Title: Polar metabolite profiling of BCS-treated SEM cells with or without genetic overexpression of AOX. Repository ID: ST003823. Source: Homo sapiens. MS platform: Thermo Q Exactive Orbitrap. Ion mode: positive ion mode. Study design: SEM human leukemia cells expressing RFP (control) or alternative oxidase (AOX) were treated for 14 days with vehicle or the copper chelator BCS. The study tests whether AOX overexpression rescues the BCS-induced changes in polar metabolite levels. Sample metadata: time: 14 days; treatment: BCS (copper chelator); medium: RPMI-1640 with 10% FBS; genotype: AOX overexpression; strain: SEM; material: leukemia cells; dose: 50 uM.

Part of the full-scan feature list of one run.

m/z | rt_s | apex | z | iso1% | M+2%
289.040 | 498 | 1.2e5 | - | - | -
189.050 | 498 | 1.1e5 | - | - | -
296.096 | 498 | 1.0e5 | - | - | -
197.044 | 498 | 1.0e5 | - | - | -
554.050 | 498 | 1.0e5 | - | - | -
79.007 | 498 | 9.9e4 | - | - | -
241.059 | 498 | 9.7e4 | - | - | -
79.450 | 498 | 9.5e4 | - | - | -
605.059 | 498 | 9.4e4 | - | - | -
322.075 | 498 | 9.0e4 | - | - | -
140.034 | 498 | 8.9e4 | - | - | -
274.066 | 498 | 8.9e4 | - | - | -
552.059 | 498 | 8.4e4 | - | - | -
100.039 | 498 | 8.3e4 | - | - | -
315.079 | 498 | 8.0e4 | - | - | -
530.049 | 498 | 7.9e4 | - | - | -
198.148 | 498 | 7.8e4 | - | - | -
142.050 | 498 | 7.6e4 | - | - | -
359.011 | 498 | 7.6e4 | - | - | -
383.215 | 498 | 7.0e4 | - | - | -
316.062 | 498 | 7.0e4 | - | - | -
262.091 | 498 | 6.8e4 | - | - | -
143.045 | 498 | 6.8e4 | - | - | -
251.987 | 498 | 6.7e4 | - | - | -
329.046 | 498 | 6.5e4 | - | - | -
200.037 | 498 | 6.3e4 | - | - | -
163.071 | 498 | 6.2e4 | - | - | -
196.060 | 498 | 5.7e4 | - | - | -
126.055 | 498 | 5.4e4 | - | - | -
305.058 | 498 | 5.0e4 | - | - | -
257.076 | 500 | 6.3e5 | 1 | 10 | -
166.071 | 500 | 3.9e5 | - | - | -
90.055 | 500 | 3.1e5 | - | - | -
810.126 | 500 | 3.0e5 | 1 | 25 | -
246.000 | 500 | 2.7e5 | - | - | -
168.076 | 500 | 2.4e5 | - | - | -
235.092 | 500 | 2.4e5 | - | - | -
294.081 | 500 | 2.1e5 | - | - | -
182.027 | 500 | 1.5e5 | - | - | -
384.148 | 500 | 1.0e5 | - | - | -
